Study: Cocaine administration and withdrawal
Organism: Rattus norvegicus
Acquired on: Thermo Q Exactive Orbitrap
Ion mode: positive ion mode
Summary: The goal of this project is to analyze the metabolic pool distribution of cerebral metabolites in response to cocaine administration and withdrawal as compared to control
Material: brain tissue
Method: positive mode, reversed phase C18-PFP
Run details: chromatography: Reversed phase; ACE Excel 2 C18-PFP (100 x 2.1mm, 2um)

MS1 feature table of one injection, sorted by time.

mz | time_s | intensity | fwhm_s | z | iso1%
400.2 | 112 | 2.4e4 | 3 | - | -
302.2 | 112 | 5.4e4 | 2 | - | -
338.2 | 112 | 3.9e4 | 2 | - | -
259.1 | 112 | 3.0e4 | 3 | - | -
83.0 | 112 | 2.7e4 | 4 | - | -
336.0 | 112 | 2.7e4 | 2 | - | -
485.5 | 112 | 2.4e4 | 2 | - | -
243.3 | 113 | 9.8e4 | 2 | - | -
279.0 | 113 | 6.3e4 | 2 | - | -
264.1 | 113 | 4.3e4 | 2 | - | -
265.0 | 113 | 2.6e4 | 4 | - | -
387.1 | 113 | 2.3e4 | 2 | - | -
451.9 | 113 | 2.1e4 | 5 | 1 | 38
226.0 | 113 | 7.1e4 | 2 | - | -
333.2 | 113 | 6.7e4 | 3 | - | -
264.9 | 113 | 6.0e4 | 3 | - | -
333.8 | 113 | 5.2e4 | 2 | 1 | 26
266.1 | 113 | 2.3e4 | 6 | - | -
443.0 | 114 | 6.3e4 | 2 | 1 | 12
100.2 | 114 | 6.1e4 | 5 | - | -
299.2 | 114 | 3.3e4 | 2 | - | -
525.8 | 114 | 2.8e4 | 2 | - | -
361.1 | 114 | 5.3e4 | 4 | - | -
250.3 | 114 | 2.8e4 | 10 | - | -
377.9 | 114 | 2.6e4 | 3 | - | -
371.0 | 114 | 2.6e4 | 3 | - | -
269.1 | 115 | 6.8e4 | 1 | - | -
221.1 | 115 | 5.5e4 | 4 | - | -
384.0 | 115 | 5.2e4 | 2 | - | -
370.1 | 115 | 4.6e4 | 2 | - | -
682.0 | 115 | 4.5e4 | 3 | 1 | 34
203.1 | 115 | 3.6e4 | 2 | - | -
362.1 | 115 | 3.4e4 | 4 | - | -
245.1 | 115 | 3.3e4 | 2 | - | -
303.1 | 115 | 2.1e4 | 3 | - | -
629.0 | 115 | 2.5e4 | 3 | - | -
262.0 | 115 | 2.4e4 | 2 | - | -
629.5 | 115 | 3.1e4 | 3 | - | -
404.2 | 115 | 3.1e4 | 5 | - | -
435.9 | 115 | 2.1e4 | 2 | - | -
257.1 | 116 | 9.8e4 | 2 | - | -
384.9 | 116 | 9.2e4 | 2 | - | -
418.1 | 116 | 8.8e4 | 2 | 1 | 32
429.3 | 116 | 6.5e4 | 3 | 1 | 21
690.4 | 116 | 2.6e4 | 3 | 1 | 39
428.6 | 117 | 9.8e4 | 2 | - | -
293.2 | 117 | 3.2e4 | 2 | - | -
389.1 | 117 | 8.7e4 | 2 | 1 | 25
551.0 | 117 | 6.5e4 | 3 | 1 | 31
353.2 | 117 | 2.6e4 | 4 | - | -
304.0 | 117 | 2.5e4 | 2 | - | -
227.1 | 118 | 5.6e4 | 2 | - | -
536.1 | 118 | 4.5e4 | 2 | - | -
347.9 | 118 | 3.9e4 | 3 | 1 | 25
503.9 | 118 | 3.1e4 | 2 | - | -
477.8 | 118 | 2.4e4 | 3 | - | -
352.1 | 118 | 7.8e4 | 6 | - | -
382.2 | 118 | 7.6e4 | 2 | 1 | 20
95.6 | 118 | 7.6e4 | 3 | - | -
536.8 | 118 | 5.9e4 | 4 | 1 | 31
449.0 | 118 | 4.8e4 | 2 | 1 | 22
226.2 | 118 | 4.7e4 | 2 | - | -
189.1 | 118 | 4.0e4 | 2 | - | -
264.0 | 118 | 3.8e4 | 3 | - | -
464.9 | 118 | 2.2e4 | 1 | - | -
467.2 | 119 | 3.3e4 | 3 | - | -
219.2 | 119 | 2.8e4 | 3 | - | -
281.1 | 119 | 2.7e4 | 3 | - | -
501.2 | 119 | 2.5e4 | 3 | 1 | 44
176.1 | 119 | 4.7e4 | 2 | - | -
234.0 | 119 | 3.8e4 | 13 | - | -
467.5 | 119 | 3.4e4 | 3 | 1 | 19
298.2 | 119 | 2.8e4 | 3 | - | -
246.1 | 119 | 2.3e4 | 3 | - | -
681.9 | 119 | 2.2e4 | 2 | 1 | 43
164.9 | 120 | 6.0e4 | 2 | - | -
434.7 | 120 | 3.8e4 | 3 | - | -
667.0 | 120 | 2.9e4 | 2 | 1 | 37
342.0 | 120 | 2.6e4 | 2 | - | -
249.2 | 120 | 8.7e4 | 9 | - | -
532.3 | 120 | 6.8e4 | 2 | 1 | 30
223.2 | 120 | 6.1e4 | 6 | - | -
252.1 | 120 | 2.3e4 | 3 | - | -
348.2 | 120 | 2.3e4 | 3 | - | -
158.2 | 120 | 2.1e4 | 18 | - | -
242.1 | 121 | 5.4e4 | 2 | - | -
477.2 | 121 | 2.4e4 | 2 | - | -
320.0 | 121 | 2.2e4 | 2 | - | -
238.2 | 122 | 9.1e4 | 2 | 1 | 28
492.1 | 122 | 4.5e4 | 3 | 1 | 34
319.0 | 122 | 3.7e4 | 2 | - | -
437.7 | 122 | 3.2e4 | 2 | - | -
475.2 | 122 | 3.0e4 | 3 | - | -
519.9 | 122 | 9.7e4 | 3 | - | -
382.0 | 122 | 8.1e4 | 2 | - | -
184.2 | 122 | 5.0e4 | 4 | - | -
237.2 | 122 | 4.3e4 | 2 | - | -
576.9 | 123 | 4.5e4 | 2 | - | -
467.9 | 123 | 3.6e4 | 2 | - | -
373.2 | 123 | 2.9e4 | 4 | - | -
381.3 | 123 | 2.7e4 | 3 | - | -
179.2 | 123 | 2.2e4 | 19 | - | -
257.1 | 123 | 1.0e5 | 2 | - | -
95.3 | 123 | 7.4e4 | 4 | - | -
714.2 | 123 | 7.1e4 | 3 | - | -
380.3 | 123 | 5.6e4 | 2 | - | -
203.1 | 123 | 3.4e4 | 3 | - | -
698.6 | 123 | 3.0e4 | 1 | - | -
545.9 | 123 | 2.6e4 | 2 | - | -
178.2 | 123 | 2.3e4 | 4 | - | -
467.2 | 123 | 2.2e4 | 4 | - | -
432.1 | 124 | 2.8e4 | 2 | - | -
731.2 | 124 | 2.2e4 | 2 | - | -
347.8 | 124 | 2.1e4 | 3 | - | -
428.0 | 124 | 5.9e4 | 2 | - | -
341.3 | 124 | 3.6e4 | 3 | - | -
263.9 | 124 | 3.3e4 | 3 | - | -
233.2 | 124 | 2.9e4 | 4 | - | -
526.6 | 124 | 2.1e4 | 3 | - | -
201.1 | 125 | 6.3e4 | 3 | - | -
232.1 | 125 | 6.2e4 | 2 | - | -
231.1 | 125 | 4.0e4 | 3 | - | -
351.3 | 125 | 3.2e4 | 2 | - | -
229.0 | 125 | 1.0e5 | 2 | - | -
293.2 | 125 | 4.1e4 | 2 | 1 | 24
230.0 | 125 | 3.1e4 | 2 | - | -
446.0 | 125 | 2.3e4 | 3 | - | -
419.0 | 125 | 6.4e4 | 3 | 1 | 33
228.2 | 125 | 4.3e4 | 8 | - | -
429.1 | 125 | 3.9e4 | 3 | - | -
551.1 | 125 | 3.8e4 | 2 | 1 | 40
216.2 | 125 | 2.6e4 | 11 | - | -
417.4 | 125 | 2.5e4 | 3 | - | -
627.4 | 125 | 2.3e4 | 2 | - | -
261.1 | 126 | 2.5e4 | 3 | - | -
152.2 | 127 | 6.9e4 | 20 | - | -
506.2 | 127 | 3.1e4 | 2 | 1 | 43
389.1 | 127 | 9.7e4 | 2 | 1 | 29
237.2 | 127 | 7.4e4 | 2 | - | -
475.1 | 127 | 2.6e4 | 2 | - | -
542.0 | 128 | 2.8e4 | 2 | 1 | 33
240.1 | 128 | 7.9e4 | 2 | 1 | 24
257.0 | 128 | 6.2e4 | 2 | 1 | 26
374.8 | 129 | 8.9e4 | 2 | 1 | 23
367.3 | 129 | 5.3e4 | 2 | - | -
255.1 | 129 | 5.1e4 | 2 | - | -
295.1 | 129 | 4.8e4 | 2 | - | -
380.3 | 129 | 3.2e4 | 2 | - | -
374.2 | 129 | 2.8e4 | 3 | - | -
570.7 | 129 | 2.1e4 | 3 | 1 | 33
423.4 | 129 | 3.7e4 | 2 | - | -
252.2 | 129 | 3.0e4 | 2 | - | -
259.5 | 129 | 2.8e4 | 4 | - | -
503.3 | 129 | 2.2e4 | 2 | 1 | 41
492.9 | 129 | 3.5e4 | 2 | 1 | 28
279.9 | 129 | 3.3e4 | 3 | 1 | 27
393.2 | 129 | 3.0e4 | 2 | 1 | 36
316.2 | 130 | 9.3e4 | 2 | - | -
259.0 | 130 | 4.3e4 | 4 | - | -
202.1 | 130 | 6.4e4 | 3 | - | -
246.1 | 130 | 2.2e4 | 3 | - | -
501.2 | 131 | 7.1e4 | 2 | 1 | 33
218.1 | 131 | 3.7e4 | 4 | - | -
219.0 | 131 | 3.1e4 | 3 | - | -
278.1 | 131 | 2.9e4 | 3 | - | -
499.2 | 131 | 6.5e4 | 2 | 1 | 48
678.3 | 131 | 3.8e4 | 2 | - | -
261.2 | 131 | 2.3e4 | 3 | - | -
416.1 | 132 | 7.5e4 | 2 | - | -
505.3 | 132 | 2.2e4 | 2 | - | -
300.3 | 132 | 9.6e4 | 2 | - | -
301.3 | 132 | 5.3e4 | 3 | - | -
304.2 | 132 | 4.3e4 | 2 | - | -
599.5 | 132 | 3.4e4 | 3 | - | -
652.1 | 132 | 2.4e4 | 3 | - | -
436.1 | 132 | 7.6e4 | 1 | 1 | 25
192.2 | 132 | 7.3e4 | 2 | - | -
375.7 | 132 | 5.7e4 | 1 | - | -
377.2 | 132 | 4.9e4 | 3 | - | -
269.9 | 132 | 2.8e4 | 2 | - | -
444.6 | 132 | 2.5e4 | 4 | - | -
480.8 | 132 | 2.3e4 | 2 | - | -
343.9 | 132 | 2.3e4 | 2 | - | -
191.1 | 132 | 2.2e4 | 21 | - | -
421.9 | 132 | 2.2e4 | 4 | - | -
354.2 | 132 | 2.2e4 | 3 | - | -
404.1 | 133 | 8.4e4 | 2 | - | -
213.1 | 133 | 7.8e4 | 2 | - | -
377.8 | 133 | 5.5e4 | 2 | 1 | 35
193.2 | 133 | 4.5e4 | 2 | - | -
427.3 | 133 | 2.8e4 | 4 | - | -
390.9 | 133 | 2.7e4 | 1 | - | -
323.1 | 133 | 2.6e4 | 2 | - | -
928.8 | 133 | 2.3e4 | 2 | - | -
194.2 | 133 | 4.5e4 | 7 | - | -
417.2 | 133 | 2.4e4 | 4 | - | -
398.0 | 133 | 5.1e4 | 2 | - | -
189.2 | 133 | 5.0e4 | 2 | - | -
643.0 | 133 | 3.2e4 | 2 | - | -
250.2 | 133 | 2.8e4 | 2 | - | -
426.7 | 133 | 2.6e4 | 3 | - | -
320.2 | 133 | 2.4e4 | 4 | - | -
430.9 | 134 | 9.3e4 | 2 | 1 | 39
264.8 | 134 | 6.2e4 | 2 | - | -
372.3 | 134 | 6.1e4 | 2 | - | -
117.1 | 134 | 5.9e4 | 6 | - | -
83.0 | 134 | 5.4e4 | 2 | - | -
413.1 | 134 | 5.2e4 | 2 | - | -
869.8 | 134 | 4.6e4 | 2 | 1 | 35
349.1 | 134 | 3.9e4 | 3 | - | -
318.0 | 134 | 3.9e4 | 2 | 1 | 32
714.9 | 134 | 3.8e4 | 2 | 1 | 47
484.2 | 134 | 3.6e4 | 2 | 1 | 31
917.3 | 134 | 3.1e4 | 1 | - | -
313.0 | 134 | 2.4e4 | 4 | - | -
518.0 | 134 | 2.1e4 | 5 | - | -
95.4 | 134 | 7.8e4 | 4 | - | -
223.2 | 134 | 6.6e4 | 4 | - | -
443.1 | 134 | 4.7e4 | 3 | - | -
372.9 | 134 | 4.2e4 | 2 | - | -
99.1 | 134 | 2.8e4 | 31 | - | -
239.2 | 135 | 9.9e4 | 2 | - | -
261.2 | 135 | 5.9e4 | 2 | - | -
350.7 | 135 | 3.0e4 | 1 | - | -
683.9 | 135 | 2.2e4 | 4 | - | -
335.1 | 135 | 2.2e4 | 4 | - | -
147.1 | 135 | 5.4e4 | 4 | - | -
509.3 | 135 | 2.3e4 | 3 | - | -
457.4 | 136 | 9.4e4 | 1 | 1 | 20
164.1 | 136 | 6.4e4 | 2 | - | -
553.2 | 136 | 4.3e4 | 3 | - | -
488.0 | 136 | 2.6e4 | 2 | - | -
286.2 | 136 | 2.7e4 | 3 | - | -
234.0 | 136 | 3.8e4 | 19 | - | -
494.9 | 136 | 3.7e4 | 2 | - | -
173.1 | 136 | 3.6e4 | 19 | - | -
80.3 | 136 | 3.4e4 | 8 | - | -
123.2 | 136 | 2.8e4 | 50 | - | -
330.0 | 136 | 2.6e4 | 12 | - | -
441.9 | 136 | 2.5e4 | 3 | - | -
301.3 | 138 | 9.3e4 | 3 | - | -
247.1 | 138 | 2.7e4 | 3 | - | -
302.3 | 138 | 3.3e4 | 3 | - | -
856.1 | 138 | 2.8e4 | 3 | - | -
446.2 | 138 | 2.1e4 | 3 | - | -
361.7 | 139 | 9.9e4 | 3 | 1 | 10
150.1 | 139 | 5.4e4 | 3 | - | -
229.2 | 139 | 3.9e4 | 6 | - | -
721.9 | 139 | 3.2e4 | 3 | - | -
324.1 | 139 | 2.9e4 | 3 | - | -
354.2 | 139 | 2.6e4 | 3 | - | -
133.2 | 139 | 7.8e4 | 5 | - | -
165.0 | 139 | 3.0e4 | 20 | - | -
500.0 | 139 | 2.9e4 | 4 | - | -
448.2 | 139 | 2.6e4 | 2 | 1 | 24
515.9 | 139 | 2.5e4 | 2 | 1 | 43
525.0 | 139 | 9.5e4 | 2 | - | -
253.3 | 139 | 3.4e4 | 6 | - | -
292.3 | 139 | 3.1e4 | 2 | - | -
683.7 | 139 | 2.9e4 | 2 | - | -
389.1 | 139 | 2.3e4 | 3 | - | -
300.4 | 140 | 9.4e4 | 2 | - | -
684.2 | 140 | 4.8e4 | 3 | - | -
582.2 | 140 | 4.1e4 | 3 | - | -
296.2 | 140 | 2.1e4 | 4 | - | -
372.9 | 141 | 3.9e4 | 2 | - | -
364.2 | 141 | 2.8e4 | 2 | - | -
798.1 | 141 | 2.6e4 | 4 | 1 | 32
460.1 | 141 | 6.6e4 | 1 | - | -
356.1 | 141 | 3.0e4 | 2 | - | -
206.1 | 142 | 6.7e4 | 3 | - | -
479.8 | 142 | 6.7e4 | 2 | - | -
306.2 | 142 | 5.0e4 | 3 | - | -
129.2 | 142 | 4.3e4 | 20 | - | -
243.0 | 142 | 2.5e4 | 3 | - | -
260.0 | 142 | 2.3e4 | 8 | - | -
639.3 | 142 | 6.2e4 | 2 | - | -
226.1 | 142 | 5.5e4 | 2 | - | -
295.1 | 142 | 5.0e4 | 2 | - | -
148.1 | 142 | 3.7e4 | 20 | - | -
805.4 | 142 | 3.5e4 | 4 | - | -
720.7 | 143 | 2.9e4 | 3 | - | -
172.1 | 143 | 6.7e4 | 3 | - | -
159.1 | 143 | 6.1e4 | 3 | - | -
176.1 | 143 | 5.8e4 | 2 | - | -
137.2 | 143 | 4.9e4 | 3 | - | -
488.0 | 143 | 4.3e4 | 2 | 1 | 36
213.9 | 143 | 4.2e4 | 2 | - | -
160.2 | 143 | 3.5e4 | 19 | - | -
177.1 | 143 | 2.7e4 | 21 | - | -
397.8 | 143 | 2.5e4 | 3 | - | -
444.2 | 143 | 2.3e4 | 4 | - | -
572.0 | 143 | 2.2e4 | 4 | - | -
310.1 | 143 | 2.2e4 | 3 | - | -
754.3 | 143 | 2.1e4 | 2 | - | -
138.2 | 143 | 2.1e4 | 12 | - | -
426.2 | 143 | 2.8e4 | 3 | - | -
136.2 | 143 | 2.3e4 | 19 | - | -
162.1 | 144 | 3.7e4 | 19 | - | -
292.3 | 144 | 2.4e4 | 3 | - | -
146.2 | 144 | 9.5e4 | 2 | - | -
303.2 | 144 | 2.8e4 | 2 | - | -
493.6 | 144 | 2.1e4 | 4 | - | -
95.4 | 145 | 9.1e4 | 7 | - | -
553.3 | 145 | 3.8e4 | 2 | - | -
87.2 | 145 | 5.9e4 | 20 | - | -
606.0 | 145 | 5.4e4 | 3 | 1 | 37
663.7 | 145 | 3.5e4 | 2 | - | -
248.1 | 145 | 2.4e4 | 3 | - | -
448.7 | 145 | 2.2e4 | 3 | - | -
454.8 | 146 | 3.9e4 | 3 | - | -
401.5 | 146 | 2.2e4 | 3 | - | -
395.5 | 146 | 1.0e5 | 3 | - | -
575.7 | 147 | 7.5e4 | 3 | - | -
262.1 | 147 | 5.1e4 | 2 | - | -
625.9 | 147 | 4.1e4 | 2 | 1 | 47
914.6 | 147 | 3.6e4 | 3 | - | -
841.3 | 147 | 2.7e4 | 3 | - | -
572.9 | 147 | 2.7e4 | 4 | 1 | 56
827.3 | 147 | 2.4e4 | 3 | - | -
430.2 | 147 | 2.4e4 | 3 | 1 | 33
610.3 | 147 | 8.3e4 | 2 | 1 | 19
732.1 | 147 | 7.6e4 | 2 | - | -
757.8 | 147 | 6.3e4 | 2 | - | -
915.0 | 147 | 4.5e4 | 2 | - | -
709.2 | 147 | 3.6e4 | 2 | - | -
608.2 | 147 | 2.2e4 | 3 | 1 | 44
631.7 | 147 | 9.1e4 | 2 | - | -
389.1 | 147 | 3.5e4 | 4 | - | -
493.1 | 147 | 2.8e4 | 5 | - | -
947.0 | 147 | 2.7e4 | 2 | - | -
843.0 | 147 | 2.5e4 | 3 | - | -
683.2 | 147 | 2.2e4 | 3 | - | -
283.2 | 148 | 7.3e4 | 2 | - | -
305.2 | 148 | 5.7e4 | 2 | - | -
794.3 | 148 | 3.3e4 | 4 | - | -
683.7 | 148 | 2.2e4 | 4 | - | -
596.1 | 148 | 8.3e4 | 2 | 1 | 50
537.5 | 148 | 6.8e4 | 2 | - | -
426.0 | 148 | 4.1e4 | 3 | - | -
477.2 | 148 | 3.9e4 | 2 | - | -
284.2 | 148 | 2.5e4 | 2 | - | -
652.2 | 148 | 2.4e4 | 3 | - | -
246.1 | 148 | 2.2e4 | 4 | - | -
367.1 | 148 | 2.1e4 | 2 | - | -
237.1 | 149 | 8.8e4 | 2 | 1 | 19
314.1 | 149 | 8.3e4 | 2 | 1 | 31
253.9 | 149 | 5.4e4 | 2 | - | -
576.7 | 149 | 2.7e4 | 3 | 1 | 55
259.1 | 149 | 2.6e4 | 5 | - | -
253.2 | 149 | 2.6e4 | 3 | - | -
538.1 | 149 | 2.4e4 | 3 | - | -
240.2 | 149 | 2.3e4 | 3 | - | -
329.2 | 149 | 2.2e4 | 7 | - | -
571.4 | 149 | 8.7e4 | 2 | - | -
659.2 | 149 | 2.7e4 | 2 | 1 | 36
360.9 | 149 | 6.9e4 | 2 | 1 | 20
439.7 | 149 | 3.9e4 | 2 | - | -
761.3 | 149 | 3.8e4 | 3 | - | -
360.1 | 150 | 6.7e4 | 3 | - | -
212.2 | 150 | 3.5e4 | 6 | - | -
636.4 | 150 | 3.3e4 | 3 | - | -
370.3 | 150 | 2.7e4 | 6 | - | -
552.4 | 150 | 6.7e4 | 2 | - | -
402.2 | 150 | 4.9e4 | 3 | - | -
218.1 | 150 | 4.8e4 | 3 | - | -
488.6 | 150 | 3.9e4 | 4 | - | -
534.8 | 151 | 2.6e4 | 3 | - | -
669.3 | 151 | 2.3e4 | 2 | - | -
398.2 | 151 | 5.4e4 | 3 | - | -
307.2 | 151 | 2.5e4 | 3 | - | -
983.4 | 152 | 4.2e4 | 3 | - | -
348.2 | 152 | 3.7e4 | 4 | - | -
143.2 | 152 | 3.4e4 | 31 | - | -
305.2 | 152 | 3.1e4 | 2 | - | -
199.0 | 152 | 6.9e4 | 13 | - | -
214.0 | 152 | 6.3e4 | 2 | - | -
179.2 | 152 | 6.0e4 | 2 | - | -
215.0 | 152 | 3.5e4 | 3 | - | -
777.7 | 152 | 3.1e4 | 2 | - | -
330.1 | 152 | 2.9e4 | 5 | - | -
322.3 | 152 | 2.6e4 | 2 | - | -
614.4 | 152 | 2.2e4 | 3 | - | -
206.1 | 153 | 7.3e4 | 6 | - | -
803.7 | 153 | 2.6e4 | 4 | - | -
459.1 | 153 | 2.5e4 | 3 | - | -
316.2 | 153 | 2.1e4 | 3 | - | -
472.8 | 153 | 4.3e4 | 3 | - | -
414.1 | 153 | 3.7e4 | 3 | - | -
301.1 | 153 | 3.6e4 | 4 | - | -
960.7 | 153 | 2.7e4 | 4 | - | -
279.1 | 153 | 2.2e4 | 21 | - | -
708.7 | 153 | 2.2e4 | 2 | - | -
282.2 | 153 | 2.1e4 | 4 | - | -
449.0 | 154 | 8.7e4 | 2 | - | -
634.9 | 154 | 7.2e4 | 3 | - | -
557.2 | 154 | 6.9e4 | 2 | - | -
453.1 | 154 | 6.7e4 | 1 | - | -
300.0 | 154 | 6.1e4 | 5 | - | -
192.2 | 154 | 5.8e4 | 2 | - | -
